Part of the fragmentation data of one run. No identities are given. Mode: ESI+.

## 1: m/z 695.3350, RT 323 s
           m/z  INTENSITY [%]
      692.3627             55
      612.2617             49
      533.2755             82
      530.2051             55
      529.3073             53
      460.3952             45
      455.9773             59
      448.4015             73
      446.1284             50
      437.2001            100
      432.0325             49
      421.2821             50
      356.6523             61
      355.1879             45
      347.0911             43
      336.2203             68
      333.1654             87
      325.1600             46
      323.1497             51
      295.1948             45
      283.1265             65
      282.1829             51
      269.9969             45
      240.1827             45
      224.1485             54
      219.1203             43
      189.0882             51
      161.0992             58

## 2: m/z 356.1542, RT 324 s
           m/z  INTENSITY [%]
      334.0160             32
      321.0493             28
      313.1467             32
      311.0699             31
      298.1042             35
      293.0567             45
      290.1046             30
      280.2703             29
      279.9139             30
      275.1209            100
      275.0436             29
      254.1749             31
      225.1299             34
      221.0780             29
      217.0424             29
      203.0484             32
      201.0861             29
      194.0977             29
      191.0226             30
      183.0369             38
      167.0673             28
      164.9644             32
      163.0324             38
      156.0339             31
      147.0313             62
      128.9902             35
      121.0662             30
      109.1027             37

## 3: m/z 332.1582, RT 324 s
           m/z  INTENSITY [%]
      322.9937             40
      304.9689             38
      293.0341             32
      292.2578             35
      279.0421             34
      273.0404             33
      268.9024             28
      266.1516             32
      265.1493             32
      263.2632             28
      262.2545            100
      261.1071             28
      255.9231             39
      249.1044             35
      241.0657             28
      233.1649             34
      231.0938             30
      225.0179             29
      221.1097             35
      214.1812             31
      214.0326             33
      193.1272             35
      192.1465             31
      176.1028             30
      135.0060             30
      125.0981             30
      123.0430             34
      105.0702             28

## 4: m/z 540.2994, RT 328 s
           m/z  INTENSITY [%]
      461.5101             21
      451.5015             45
      424.4577             16
      406.9926             19
      397.4844             21
      395.4789             32
      374.9645             19
      337.0982             18
      314.0232             16
      268.0836             16
      265.0389             16
      264.9611             19
      264.2562             19
      263.2598             30
      262.2524            100
      260.2401             16
      250.1859             16
      245.2229             19
      234.1261             17
      216.9131             18
      182.2056             16
      168.0229             36
      161.1319             16
      147.1156             20
      133.0974             20
      125.1381             21
      111.1180             19
       98.9833             20

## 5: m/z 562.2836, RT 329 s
           m/z  INTENSITY [%]
      557.3112             10
      499.0138             10
      479.2897             10
      474.5303              9
      449.1725             10
      435.4890             12
      408.8858             11
      380.3290             10
      369.9556             13
      360.1296             10
      349.2074             10
      341.2162             10
      293.9852             10
      288.0975             13
      284.0212             10
      283.0173            100
      279.9635             10
      277.0605              9
      256.1234             10
      250.1796             18
      236.9944             11
      194.0547             10
      169.0202             13
      164.9182             10
      146.1876              9
      112.1189             11
      103.1126             10
       99.0823             15

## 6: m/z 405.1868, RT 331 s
           m/z  INTENSITY [%]
      403.4033             81
      403.2914             51
      403.2072             41
      402.2555             40
      401.8898             38
      368.0436             57
      362.2144             40
      350.0439             57
      348.9403             39
      333.2963             37
      323.2285             47
      320.8961             80
      317.1422             46
      314.1895             44
      293.3615             45
      290.1556             36
      286.2025             84
      281.9991             46
      281.2710             37
      263.2529             56
      262.2527            100
      261.0109             39
      257.1250             39
      231.1454             46
      229.9607             48
      215.0210             36
      205.1327             54
      202.1052             47

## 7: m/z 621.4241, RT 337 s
           m/z  INTENSITY [%]
      619.1509             63
      519.8754             78
      458.5265             83
      450.2830             73
      438.1992             62
      428.0247             63
      426.0176             70
      397.8935             98
      359.2467             72
      359.0204             67
      356.1600             98
      343.2195             72
      321.1785             62
      320.1775             77
      314.1786             68
      293.0580            100
      291.1938             67
      290.1792             68
      280.1637             68
      263.2599             62
      262.2571             78
      228.0600             68
      219.1350             62
      163.1468             93
      139.0928             75
      133.0934             65
      107.9665             78
      107.0667             88

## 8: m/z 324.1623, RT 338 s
           m/z  INTENSITY [%]
      303.0194             37
      302.9996             56
      294.9452             37
      270.0742             60
      261.2368             67
      258.1375             40
      252.0570             47
      234.0533             38
      219.0319             37
      216.8634             36
      214.1287             51
      209.1141             36
      209.0623             44
      206.9983             36
      200.2447             51
      184.0225             36
      176.9759             40
      175.1100             39
      164.1474             37
      161.1396             52
      137.0566             73
      135.1171             68
      135.0559             72
      126.0340            100
      125.0580             40
      111.0447             36
      108.0229             72
       91.0559             46

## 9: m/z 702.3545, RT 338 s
           m/z  INTENSITY [%]
      699.3472              9
      698.3305              7
      698.3227             11
      697.3257              6
      667.2504              6
      579.9963              6
      572.0631              6
      543.3051              6
      541.2905              6
      540.3006             10
      412.0153              5
      411.2400              6
      391.2398              6
      362.9797              6
      298.3217              5
      281.2725             13
      280.2603             22
      264.2624              9
      263.2564             28
      262.2538            100
      261.0400             10
      245.2298             11
      243.9481              5
      182.1870              8
      160.8795              5
      154.0244              7
      119.0816              9
      102.0584              6

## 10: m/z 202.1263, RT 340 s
           m/z  INTENSITY [%]
      200.1124             33
      194.0854             35
      185.0674             31
      184.9727             31
      180.9961             32
      178.9855             29
      177.0787             43
      174.1064             52
      171.1098             38
      167.0596             33
      165.0872             37
      164.9849             42
      159.9468             41
      159.0745             46
      156.0814            100
      149.0339             34
      147.0795             45
      142.9429             31
      142.0187             28
      140.9604             46
      140.0404             33
      138.9637             57
      138.0689             37
      130.0525             45
      129.9890             41
      126.0259             35
      121.0903             42
      109.0632             49

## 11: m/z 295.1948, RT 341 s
           m/z  INTENSITY [%]
      273.0833             27
      236.1071             23
      232.9250             23
      210.1372             22
      202.8586             21
      199.9999             21
      196.1317             23
      171.0032             28
      165.0873             21
      164.1475             23
      163.1647             22
      161.0664             35
      160.1282             22
      157.1127             27
      151.0722             25
      147.9789             22
      138.0596             31
      137.0601            100
      136.9331             23
      133.1061             23
      123.1181             23
      121.0926             25
      121.0619             24
      116.9390             32
      111.0825             22
      107.0523             25
      104.0019             21
       95.0880             25

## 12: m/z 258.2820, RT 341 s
           m/z  INTENSITY [%]
      243.1749             45
      234.9537             95
      216.9427             77
      214.9685             71
      210.9082             59
      203.9287             98
      202.1448             55
      200.9411             80
      199.9070             68
      198.9115             50
      198.1297             80
      197.1644             27
      197.0749             77
      181.1034             48
      179.1001             46
      163.0325             68
      160.9957             86
      149.0826             66
      147.1032             79
      139.9321             98
      139.0764             61
      136.9440            100
      133.0981             82
      131.0077             68
      121.0992             59
      120.9503             38
      105.0682             62
       79.8712             73

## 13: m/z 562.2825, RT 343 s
           m/z  INTENSITY [%]
      562.2890              4
      559.1461              5
      544.2661              4
      542.0026              5
      439.0232              6
      423.2700              4
      416.1913              4
      386.0686              6
      381.3745              5
      335.1411              5
      320.2608              8
      303.2393              4
      302.2473              9
      284.0231             16
      283.7264              4
      283.0188            100
      282.1194              7
      265.0081             23
      263.2569              7
      253.1416              5
      250.2493              5
      247.0011              5
      205.1242              4
      203.0749              5
      202.1109              4
      180.8999              6
      142.9953              4
      120.9656              8

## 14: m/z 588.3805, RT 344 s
           m/z  INTENSITY [%]
      588.3752            100
      554.0982             13
      551.3702             13
      533.2620             14
      491.3702             13
      488.0932             13
      460.8739             14
      413.2689             15
      405.2090             16
      404.1953             13
      355.2218             15
      349.2080             23
      347.0208             15
      335.1520             13
      333.9252             14
      293.2047             17
      289.1395             13
      287.0113             19
      275.1593             14
      262.2567             14
      254.1560             15
      235.0867             13
      232.0844             15
      184.0780             13
      182.9697             14
      132.0993             24
      131.0874             14
      104.1081             29

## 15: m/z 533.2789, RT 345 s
           m/z  INTENSITY [%]
      533.2709            100
      517.3102             14
      510.9650             17
      492.1070             14
      485.0987             16
      471.0774             16
      467.0083             18
      448.9622             15
      433.9417             14
      419.2298             15
      375.1383             14
      375.1113             17
      367.0066             15
      357.2464             18
      347.1912             16
      339.1500             14
      320.2557             21
      278.1120             15
      277.1811             17
      267.1494             14
      266.1679             15
      259.0709             14
      253.2619             17
      248.1566             19
      215.8476             16
      147.1158             15
      134.1149             17
      125.0202             13

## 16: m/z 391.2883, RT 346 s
           m/z  INTENSITY [%]
      373.9558             31
      359.8695             33
      350.2873             38
      316.9967             30
      291.1899             33
      269.9120             39
      264.2782             39
      259.9122             36
      255.0514             36
      243.9482             29
      241.0750             36
      240.9298             30
      237.0652             33
      220.1793             30
      219.0732             37
      209.0738             32
      197.0385             33
      189.1265             35
      187.0738             34
      166.0912             42
      165.0386             42
      153.0503             37
      150.0294             36
      149.0242            100
      127.0244             39
      125.0959             33
      109.1069             32
       79.9086             47

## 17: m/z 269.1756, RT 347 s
           m/z  INTENSITY [%]
      265.0941             22
      252.1639             22
      249.0824             31
      248.9285             25
      234.9492             29
      211.9123             46
      211.1105             32
      211.0671             23
      207.0269             25
      203.1051             25
      194.1076             22
      193.0221             29
      189.1702             28
      184.1155             31
      183.1042             24
      163.9741             31
      159.1950             31
      159.0444             22
      158.1903            100
      157.0901             35
      156.1336             30
      154.9075             27
      149.0679             32
      145.0493             25
      140.9604             25
      135.1101             28
      132.0805             32
      113.0038             22

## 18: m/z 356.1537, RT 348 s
           m/z  INTENSITY [%]
      356.1486             34
      354.2891             15
      331.1534             20
      321.0483             21
      317.1461             15
      314.1540             19
      313.1472             40
      311.0662             18
      293.0526             21
      281.2808             16
      275.1230            100
      237.0625             24
      233.0299             22
      228.0544             46
      221.0336             18
      203.0241             17
      196.0925             21
      194.0960             23
      192.0583             15
      187.0452             27
      183.0357             22
      158.9959             22
      156.0368             38
      147.0307             33
      131.0000             20
      119.0859             20
      119.0208             18
      117.0724             23

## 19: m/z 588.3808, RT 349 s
           m/z  INTENSITY [%]
      556.3397             59
      537.2770             55
      528.2546             63
      454.7880             53
      453.2867             60
      445.3847             55
      435.4189             67
      433.9666             77
      409.2084             56
      406.2171             58
      402.2727             60
      368.1284             67
      357.1448             55
      343.1606             60
      332.0329             63
      331.2536             55
      330.0520             56
      320.2545             56
      305.2102             60
      300.9850             64
      289.1292             63
      235.0927             56
      199.9829             59
      184.0732            100
      158.9957             56
      132.1015             60
      104.1056             58
       98.8706             59

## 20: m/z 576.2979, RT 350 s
           m/z  INTENSITY [%]
      542.4102             11
      437.4813             11
      434.2942             11
      434.2154             16
      403.1834             13
      382.2260             11
      367.0904             11
      363.2169             14
      363.1907             11
      339.1023             12
      337.1114             11
      336.0926             12
      321.2669             13
      320.1584             11
      305.1080             13
      297.2261             11
      295.0820             12
      284.0238             11
      283.0213            100
      279.1120             14
      265.0080             20
      263.0017             13
      259.2324             12
      205.1269             11
      203.1307             11
      175.8678             11
      168.0747             15
      123.0982             14

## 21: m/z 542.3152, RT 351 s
           m/z  INTENSITY [%]
      503.3141             12
      502.0200              9
      475.2596             11
      470.4814             10
      463.5009             10
      451.9952              9
      451.4941             10
      451.2381              9
      395.9862             11
      395.4821             18
      370.8945             10
      359.3335             10
      313.0931              9
      287.1021              9
      273.0305             10
      266.2783             12
      265.2714             44
      264.2692            100
      263.2535              9
      259.1010             12
      255.0037             11
      232.0843             12
      189.1621             11
      184.0103             13
      173.0942              9
      131.0828             10
      121.8889             10
       95.0200             12

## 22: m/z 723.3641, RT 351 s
           m/z  INTENSITY [%]
      723.3602            100
      714.5011             30
      696.3433             34
      598.2830             28
      579.0776             27
      524.0316             30
      504.1583             35
      491.2773             28
      449.2701             41
      443.5342             38
      437.1981             25
      431.2137             42
      429.2387             26
      412.9694             24
      412.2053             35
      391.2005             33
      389.2308             29
      388.1595             38
      378.1512             25
      376.2802             28
      370.1589             29
      356.1563             30
      338.1171             26
      329.1667             28
      327.1405             25
      321.0529             29
      140.1413             35
      121.0356             29

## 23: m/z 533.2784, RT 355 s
           m/z  INTENSITY [%]
      533.2705            100
      528.1724              2
      473.2410              2
      449.2322              2
      436.8032              2
      433.9543              2
      425.1926              2
      414.1716              2
      381.1801              2
      370.8218              3
      357.8675              2
      349.9857              2
      349.2080              2
      335.1921              3
      332.9076              2
      275.1200              2
      273.1260              2
      265.0392              2
      251.1190              2
      203.0343              2
      194.1024              2
      185.0377              2
      175.0295              2
      157.0378              2
      156.0392              2
      147.0313              2
      133.0981              2
      110.9756              2

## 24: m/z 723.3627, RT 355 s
           m/z  INTENSITY [%]
      723.3542            100
      714.8632             12
      713.2304             11
      707.7714             15
      661.7424             11
      643.4338             12
      562.3023             12
      533.2481             11
      527.2854             12
      521.1063             12
      504.9990             15
      496.1864             13
      448.2794             20
      446.7636             14
      438.2520             12
      437.1883             23
      411.2039             12
      406.2947             12
      342.9543             12
      333.1582             13
      320.2440             13
      308.9723             11
      262.2599             12
      222.0913             14
      170.9485             13
      146.9927             12
      139.0365             11
      111.0804             13

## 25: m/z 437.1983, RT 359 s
           m/z  INTENSITY [%]
      437.1920            100
      435.3156             15
      332.2109             15
      317.1671             16
      289.1836             14
      286.9912             16
      277.1328             29
      275.1231             14
      234.1631             19
      225.0167             16
      223.0803             16
      220.0939             16
      208.1024             17
      203.0260             15
      200.0282             15
      197.0219             15
      191.0338             16
      185.0324             16
      182.0341             19
      180.1004             21
      179.9803             14
      171.0319             14
      153.0184             20
      147.0314             18
      137.0629             18
      122.1066             15
      111.0427             16
       95.0589             14

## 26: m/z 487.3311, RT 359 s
           m/z  INTENSITY [%]
      487.3259            100
      451.1075             11
      430.8629             13
      392.8396             11
      383.1764             11
      334.9956             12
      328.1748             11
      324.2314             11
      310.1772             14
      303.9760             13
      298.0952             14
      295.9514             19
      295.0699             12
      293.0549             11
      292.1017             12
      277.1738             11
      265.1301             11
      251.1349             15
      228.0573             15
      213.0120             12
      196.0091             12
      195.0073             13
      175.0744             13
      167.0906             14
      165.1641             13
      159.1199             11
      133.1028             15
       98.9835             11

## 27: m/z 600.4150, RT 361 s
           m/z  INTENSITY [%]
      584.4073             20
      583.4047             52
      582.4029            100
      537.0744              9
      534.2695              8
      495.1363              8
      477.0709             10
      470.8487             12
      437.1892             10
      425.4102              8
      361.2075              8
      334.2686             10
      298.0538              9
      289.1514             17
      278.2051              8
      275.0636              8
      265.1300              8
      256.9942              9
      249.0040              9
      239.0552             11
      239.0183              8
      155.0439              9
      133.0866              9
      132.1029              8
      124.1228             10
      122.1000              8
      119.0860              9
      104.1070             24

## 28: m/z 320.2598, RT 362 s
           m/z  INTENSITY [%]
      317.1882             48
      302.9876             38
      286.9033             32
      281.1241             37
      271.1134             43
      269.1213             35
      262.8888             32
      261.1298             37
      255.1278             31
      206.1345             54
      205.1669             47
      205.1412             45
      204.8819             49
      199.1030             46
      193.0969            100
      180.9480             43
      162.9487             31
      162.1291             34
      151.1138             35
      143.0191             34
      135.0755             41
      133.1118             30
      129.0694             32
      128.0651             51
      123.0938             51
      110.9776             52
      104.1095             41
       95.0821             34

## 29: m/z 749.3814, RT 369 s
           m/z  INTENSITY [%]
      749.3716            100
      643.8086              9
      587.2447              9
      539.2175              9
      518.2895              9
      511.3575             10
      485.7926             10
      481.4462              9
      461.2592             10
      438.2777             11
      438.1889             18
      437.1927             21
      421.1832              9
      391.2368              9
      377.1618              9
      356.9763              9
      353.2707              9
      349.1635             10
      334.1949              9
      322.0600              8
      321.0513             10
      255.0996              9
      231.2002             10
      217.1182              9
      214.2515              9
      195.1020             11
      187.0224             12
      109.0635              9

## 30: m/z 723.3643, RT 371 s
           m/z  INTENSITY [%]
      633.2864             41
      601.1534             44
      579.2313             41
      533.2464             37
      530.2678             35
      439.1974             44
      434.9749             34
      413.2596             70
      411.2808             35
      400.2477             39
      397.1677             40
      383.6684             48
      373.0137             40
      358.1697            100
      349.2714             34
      330.1716             35
      311.2340             67
      297.1406             37
      237.1665             33
      214.2629             33
      214.0124             35
      165.0848             40
      163.1470             38
      163.0590             35
      161.0968             41
      147.1159             35
      133.1032             73
      122.1572             34

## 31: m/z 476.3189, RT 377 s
           m/z  INTENSITY [%]
      476.3240             14
      433.2578             13
      433.2164             15
      418.2930             17
      418.2381             19
      417.2881             14
      417.2344            100
      361.2149             14
      352.8997             16
      336.1656             15
      325.0954             15
      323.2248             13
      323.1318             15
      305.0142             14
      281.0673             15
      225.1419             14
      219.1085             18
      218.9406             15
      209.1400             13
      189.0389             14
      171.1202             15
      171.0624             13
      151.0941             14
      145.0510             14
      139.0717             15
      107.0893             13
      104.1083             13
       99.0428             13

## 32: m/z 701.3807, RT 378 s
           m/z  INTENSITY [%]
      701.3707            100
      699.4407             11
      698.2147             11
      681.3726             10
      566.3085             10
      562.3652             10
      551.7629             11
      543.2173             11
      537.3005             10
      533.2759             11
      503.3278             10
      487.3021             11
      485.2130             13
      437.2048             16
      433.2729             10
      419.2463              9
      413.2690             18
      407.1739             10
      393.3294             10
      373.1713              9
      372.2222             12
      349.1597             11
      290.1693             10
      290.1422              9
      271.3200             11
      119.0795             11
      115.0719             10
      107.9665             11

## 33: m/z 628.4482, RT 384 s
           m/z  INTENSITY [%]
      626.3061             10
      612.4471             14
      612.4130             12
      611.4392             45
      610.4273            100
      610.2789              9
      594.5639             10
      567.2134              9
      563.3709              9
      543.3378             11
      463.3040             11
      411.1555              9
      390.8465              9
      374.8918              9
      368.2088              9
      367.2775             10
      361.2302             15
      359.2281              9
      347.1913             13
      333.1038             10
      289.1530             10
      213.1267             10
      197.1308              9
      189.0883             11
      145.0662             10
      132.1028             13
      104.1082             10
       98.9835              9

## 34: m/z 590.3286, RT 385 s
           m/z  INTENSITY [%]
      535.0755              7
      532.2527             22
      532.1498              7
      531.2453            100
      491.3389              6
      463.3208              7
      456.9509              8
      450.2122              7
      427.2715              9
      408.2589             11
      407.2597              6
      385.2800             16
      380.6710              6
      356.9905              8
      349.2013              7
      323.1624             13
      321.1848              7
      313.2797              6
      305.1392              6
      267.1071              7
      246.0509              7
      227.1772              7
      191.0638              6
      185.0782              7
      163.0676              6
      159.1147              6
      146.9859             17
      104.1070             24

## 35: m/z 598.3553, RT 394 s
           m/z  INTENSITY [%]
      595.2536             16
      542.8046             11
      467.1850             10
      459.0939             10
      415.2227             11
      402.1612             11
      377.1690             11
      339.2858             17
      336.1403             11
      335.1847             14
      334.2855             11
      333.1860             14
      332.1823            100
      329.1309             10
      313.2748             18
      295.1266             12
      293.0515             12
      283.0208             17
      267.0228             12
      261.1042             10
      244.0416             11
      242.2862             18
      219.0203             10
      203.0259             11
      184.0671             11
      131.0988             10
      120.9656             10
      105.1131             14

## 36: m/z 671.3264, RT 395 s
           m/z  INTENSITY [%]
      671.3181             16
      669.2823              8
      668.4720              7
      652.3708              7
      581.4225              6
      549.8339              7
      525.3014              9
      499.4106              7
      494.2600              8
      491.2592             16
      489.2312             10
      477.2233              7
      463.3128              7
      458.3779              7
      423.2743              6
      407.1836              6
      404.2220              7
      389.3016             27
      285.0165              7
      284.0277             11
      283.0195            100
      265.0050             11
      245.0626              7
      242.2804             12
      177.0948              6
      161.1322              6
      118.1237              7
      109.1037              8

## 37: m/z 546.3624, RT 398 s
           m/z  INTENSITY [%]
      528.3421             12
      485.2655              8
      470.2608              7
      394.2687              7
      367.1976              7
      365.1363             13
      363.2903              9
      339.2943             13
      314.3336              7
      301.1676              7
      281.2071              7
      249.1041              7
      245.9664              8
      205.1181             10
      185.0729             10
      184.0732            100
      183.9048              7
      183.1202              8
      181.1593              7
      181.0977              8
      174.1351              8
      172.0821              7
      146.9818              8
      135.1180              9
      125.0019             13
      117.0744              7
      111.0467              7
      104.1067             24

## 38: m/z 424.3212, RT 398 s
           m/z  INTENSITY [%]
      406.3073             49
      404.2992             92
      389.2826             43
      388.2837             69
      380.1116             35
      316.2773             34
      310.1835             38
      308.2935             37
      290.2399             37
      266.2780             57
      263.2467             37
      262.2464             73
      241.1149             40
      237.1599             37
      228.2883             36
      203.9567             34
      203.1049             38
      184.0829             36
      182.0585             69
      180.0947             35
      168.0667             37
      165.0468             37
      164.0459             44
      163.1161             68
      143.8317             37
      127.0431             47
      126.0332            100
      109.1026             45

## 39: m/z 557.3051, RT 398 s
           m/z  INTENSITY [%]
      509.2202             21
      497.3420             20
      471.9541             21
      471.2885             20
      427.0201             21
      373.6628             20
      371.9297             23
      370.0819             26
      349.1405             31
      331.2774             20
      331.2314             25
      330.1312             21
      319.1652             21
      313.2731            100
      289.1413             22
      278.1847             23
      260.0819             22
      257.2395             21
      242.2885             31
      240.2396             38
      239.2353             90
      190.9976             32
      173.1018             20
      148.1167             23
      146.9756             23
      123.0936             19
      113.0375             25
      110.0589             23

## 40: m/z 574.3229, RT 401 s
           m/z  INTENSITY [%]
      402.3045             14
      392.3229              8
      391.3160             13
      390.3035             22
      389.3040            100
      368.1242              6
      361.2145              6
      361.1048              7
      321.1631              6
      313.2712             12
      305.1320              6
      302.1484              7
      291.2343              7
      287.3177              6
      270.1439              6
      239.2365             11
      218.1989              7
      210.0912              6
      184.0695              7
      177.1670              6
      173.0260             10
      149.1310             12
      149.0216              9
      135.1159             14
      129.0421              6
      123.1157              7
      119.0880              7
      104.1075              7

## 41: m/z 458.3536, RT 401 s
           m/z  INTENSITY [%]
      423.2497             10
      419.2517             37
      418.2489              7
      417.2323             15
      400.2520              9
      344.2673              7
      343.2685             17
      342.2633             59
      339.3036              7
      337.2683              8
      329.2386              7
      318.2556              8
      303.1189              7
      302.9561              8
      287.2010             23
      286.2031            100
      266.1384              7
      258.2940              7
      230.1385             40
      211.0525              8
      194.1851              7
      189.1263              7
      184.0761             14
      176.9953             17
      174.1430              7
      166.0089              8
      155.0312              8
      146.0024              9

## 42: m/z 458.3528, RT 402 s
           m/z  INTENSITY [%]
      451.2249             12
      419.2506             86
      417.2364             57
      404.2227             12
      383.2185             13
      379.1888             13
      377.2031             13
      346.2162             42
      343.2670             37
      342.2617             91
      339.2816             28
      338.1863             14
      321.9376             13
      321.2808             14
      287.2032             24
      286.2019            100
      280.1667             12
      258.2780             13
      246.9945             15
      230.1387             66
      192.9639             14
      184.0695             12
      176.9916             68
      174.0994             15
      174.0746             14
      172.1352             24
      145.9991             16
      133.1025             13

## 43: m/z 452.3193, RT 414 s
           m/z  INTENSITY [%]
      427.3044             10
      403.2072             10
      398.8429              9
      379.2162              9
      379.0728             15
      347.1688             11
      336.1399             10
      335.1869             13
      321.2061             11
      298.3090             15
      293.2113              9
      281.3038             34
      281.2574              9
      280.2985            100
      221.1046              9
      216.0640              9
      207.1328             11
      184.0696             12
      182.0822              9
      181.0523              9
      181.0336             10
      179.0680              9
      172.1084              9
      151.0721              9
      142.0329             11
      109.1027              9
      102.9450              9
       98.9695             11

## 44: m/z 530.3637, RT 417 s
           m/z  INTENSITY [%]
      473.2764             32
      472.2896             39
      471.2870            100
      470.3040             17
      469.7775             16
      427.2670             23
      421.2898             15
      411.2679             17
      391.7160             17
      391.2316             15
      365.1972             15
      343.1861             16
      341.3303             15
      332.8926             18
      314.1784             17
      305.1842             19
      263.1241             23
      259.0591             15
      247.2059             17
      169.0254             15
      166.0961             15
      134.0848             15
      131.1272             31
      130.1238             77
      112.1117             23
      106.1090             19
      104.1076             27
       83.0469             18

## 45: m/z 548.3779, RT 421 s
           m/z  INTENSITY [%]
      546.3111             50
      492.2965             67
      476.7142             56
      435.1075             41
      434.2817             42
      411.1109             41
      381.1800             45
      379.2976             56
      364.1942             45
      341.3086             75
      293.3102             42
      293.1718             64
      292.2239             45
      291.2390             84
      279.1604             66
      277.2166             42
      275.1539             64
      271.3174             48
      270.3154             82
      262.0536             44
      200.0223             41
      184.0737            100
      176.9939             41
      165.0897             77
      163.1112             41
      138.9825             41
      133.0934             42
      104.1070             74

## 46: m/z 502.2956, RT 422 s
           m/z  INTENSITY [%]
      500.3874             13
      474.2924             14
      461.2673             20
      460.2514             53
      459.3409             15
      459.2507            100
      446.2805             15
      445.2671             35
      441.2348             25
      432.1896             12
      415.2966             12
      402.2527             13
      341.3070             23
      340.2907             13
      339.2898             57
      315.1707             14
      263.1534             15
      235.1750             13
      235.1343             22
      195.0066             21
      184.0777             14
      176.9994             21
      168.0772             12
      145.9964             16
      124.0850             12
      116.1246             13
      116.1084             16
      107.1099             15

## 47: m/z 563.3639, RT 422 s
           m/z  INTENSITY [%]
      563.3696             16
      561.3680              7
      543.2725              6
      504.2789              6
      494.2240              6
      493.2555              6
      475.2176             10
      469.2863              6
      457.1994              8
      445.2763              6
      441.2484              7
      419.3804              6
      389.3092              6
      383.1798              7
      330.6851              6
      320.2473              6
      318.1494              7
      305.1705              6
      294.1762             18
      293.1718            100
      291.2253              9
      278.0788              6
      270.3179             40
      226.9545              7
      183.9400              9
      166.0706              6
      132.1045              6
      104.1135              6

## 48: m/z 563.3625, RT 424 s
           m/z  INTENSITY [%]
      563.3549             14
      534.1990             17
      478.2401             22
      477.2284             19
      475.2139             19
      460.7576             13
      451.2079             13
      391.9680             14
      363.2372             16
      361.1614             13
      317.8792             14
      296.1561             13
      294.1758             37
      293.1711            100
      291.2249             25
      291.1086             13
      290.2229             16
      284.2189             15
      283.2263             13
      283.1863             15
      270.3141             48
      255.1051             13
      249.0098             15
      237.2119             13
      236.1341             13
      149.0258             13
      107.0500             17
      104.1075             21

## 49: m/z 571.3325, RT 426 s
           m/z  INTENSITY [%]
      569.3597             15
      569.3098             16
      551.2872             15
      496.1859             16
      483.2379             21
      378.1316             14
      305.2017             14
      302.1440             44
      301.1403            100
      295.1804             13
      294.1696             31
      293.1713             81
      293.1294             18
      291.2320             16
      271.3305             17
      270.3137             39
      225.1651             15
      209.1226             14
      184.0721             27
      183.0583             15
      180.9907             16
      164.9158             14
      161.1370             15
      157.0925             13
      133.0874             28
      131.0941             19
      121.0706             16
      104.1070             33

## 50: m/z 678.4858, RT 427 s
           m/z  INTENSITY [%]
      639.2756             69
      617.2553             49
      592.2118             41
      529.2794             42
      515.3336             42
      496.4032             41
      489.2850             58
      414.8966             43
      408.2867             52
      390.3111             61
      378.2400             45
      374.1596             41
      363.2155             41
      359.2088             46
      302.1426             46
      302.0908             42
      293.1771             47
      291.2282             53
      286.3094            100
      284.3232             44
      270.3147             79
      264.1357             45
      247.2025             50
      221.1371             43
      211.1353             47
      177.1100             53
      165.0922             41
      113.0482             43

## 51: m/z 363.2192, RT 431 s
           m/z  INTENSITY [%]
      335.0037             89
      316.9972            100
      305.2019             50
      305.1741             48
      303.1937             75
      272.1171             66
      251.0922             48
      242.0742             55
      237.1173             51
      228.9784             73
      218.1198             45
      215.1055             49
      210.9642             59
      205.1241             46
      190.0473             46
      189.0745             45
      177.1715             48
      171.1158             60
      154.9428             74
      148.0515             44
      147.1180             48
      136.9352             54
      123.0828             45
      117.0681             45
      114.9929             50
      112.0432             46
      109.0986             71
      104.9682             45

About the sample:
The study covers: Acropora, Porites
MS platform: maXis
Preparation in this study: Tissue discs extracted in 70% methanol/30% water; Bruker maXis qTOF, water-acetonitrile gradient with 0.1% formic acid, 0.5 ml/min, positive mode data-dependent MS/MS.
Study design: Coral holobionts on remote reef islands were sampled along transects across the interface with competing algae or other corals. Samples A to E run from coral, through the interaction zone, into the competitor. The study tests how self versus non-self interactions change the coral metabolome.
Method: maXis qTOF positive mode
Material: coral or algae tissue disc
Transect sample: A
Extract: 70% methanol
Setting: Starbuck island
Project: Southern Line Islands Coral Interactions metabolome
